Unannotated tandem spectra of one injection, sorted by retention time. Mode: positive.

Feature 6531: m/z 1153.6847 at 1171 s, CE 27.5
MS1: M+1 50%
     Ion m/z    intensity
-------------------------
      90.977          999
      91.948          316
      91.954          658
     158.965          994
     226.953          408
     540.884          115
     645.467          123
     949.732          213

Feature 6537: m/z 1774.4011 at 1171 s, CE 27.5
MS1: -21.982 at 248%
     Ion m/z    intensity
-------------------------
     134.063           93
     208.898           95
     281.479           90
     334.807           95
     353.469           99
     511.604          111
     573.498          146
     574.496          259
     575.501          129
     645.485          312
     847.685          490
     949.723          999
    1307.276          120
    1403.983          134

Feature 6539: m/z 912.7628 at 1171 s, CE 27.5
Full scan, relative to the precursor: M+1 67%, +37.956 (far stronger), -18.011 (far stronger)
     Ion m/z    intensity
-------------------------
      67.055          446
      71.086          385
      81.070          629
      87.953          447
      91.953          999
      95.086          454
     180.038          528
     195.965          503
     298.196          468
     575.508          749
     601.522          518

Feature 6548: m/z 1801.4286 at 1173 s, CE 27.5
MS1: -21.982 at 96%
     Ion m/z    intensity
-------------------------
     619.473          133
     645.488          455
     646.493          159
     669.492          125
     873.699          485
     874.706          332
     899.720          180
     900.722          139
     923.716          350
     924.714          217
     949.724          999
     950.729          658
    1365.179          103
    1581.240          106

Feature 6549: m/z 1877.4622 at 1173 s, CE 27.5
     Ion m/z    intensity
-------------------------
     228.504           55
     231.651           56
     266.565           59
     337.274           72
     439.653           68
     499.505          104
     623.502           89
     645.489          375
     646.492          173
     669.491          144
     670.488          104
     949.735          710
     950.729          999
     951.739          225

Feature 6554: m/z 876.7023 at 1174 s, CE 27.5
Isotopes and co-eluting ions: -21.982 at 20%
     Ion m/z    intensity
-------------------------
      74.750          120
      78.643          115
      91.952          620
     184.075          180
     189.600          137
     876.705          999

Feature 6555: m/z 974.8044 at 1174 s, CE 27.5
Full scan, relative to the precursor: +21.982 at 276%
     Ion m/z    intensity
-------------------------
      81.070          392
      91.948          931
      91.955          999
     110.909          213
     378.752          220
     646.490          306
     857.726          294
     858.107          239

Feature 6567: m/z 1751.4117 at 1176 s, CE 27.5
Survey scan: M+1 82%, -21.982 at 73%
     Ion m/z    intensity
-------------------------
     645.488          796
     823.681          352
     847.686          466
     848.684          389
     873.702          999
     899.716          875
     900.724          483
     925.733          639
     926.729          538
     949.728          958
     950.732          781
     975.742          428
     976.747          454
    1221.733          221

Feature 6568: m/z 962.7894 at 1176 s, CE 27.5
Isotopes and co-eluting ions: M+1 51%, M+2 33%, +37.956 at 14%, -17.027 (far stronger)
     Ion m/z    intensity
-------------------------
      91.947          612
      91.954          999
     240.738          179
     256.856          186

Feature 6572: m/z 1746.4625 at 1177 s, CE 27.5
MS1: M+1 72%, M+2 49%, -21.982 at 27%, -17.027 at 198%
     Ion m/z    intensity
-------------------------
     121.102          531
     149.131          400
     161.507          346
     199.891          352
     203.179          479
     213.007          351
     261.193          499
     337.274          999
     413.109          575
     524.341          531
     763.486          591
     967.121          584
    1067.525          582
    1635.333          715

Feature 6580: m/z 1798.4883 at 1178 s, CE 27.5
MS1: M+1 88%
     Ion m/z    intensity
-------------------------
     133.101          201
     135.117          273
     161.133          207
     175.148          241
     203.180          536
     263.237          231
     269.227          290
     287.238          197
     337.274          693
     573.488          831
     599.508          999
     600.511          251
     623.507          340
     889.722          178

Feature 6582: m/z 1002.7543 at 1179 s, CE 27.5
     Ion m/z    intensity
-------------------------
      70.928          249
      73.057          281
      74.073          230
      91.948          501
      91.954          599
     255.754          266
     372.756          260
     668.717          338
     840.493          322
    1002.754          999

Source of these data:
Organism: Mus musculus
Instrument: Thermo Q Exactive Orbitrap
Study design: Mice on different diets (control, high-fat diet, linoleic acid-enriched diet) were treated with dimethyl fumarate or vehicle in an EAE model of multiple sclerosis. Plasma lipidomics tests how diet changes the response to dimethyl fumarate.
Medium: high-fat diet
Treatment: vehicle
Material: blood plasma
Sample: sample source: Plasma; chromatography: Reversed phase; Thermo Acclaim C30 (150 x 2.1mm,3um)
Dataset: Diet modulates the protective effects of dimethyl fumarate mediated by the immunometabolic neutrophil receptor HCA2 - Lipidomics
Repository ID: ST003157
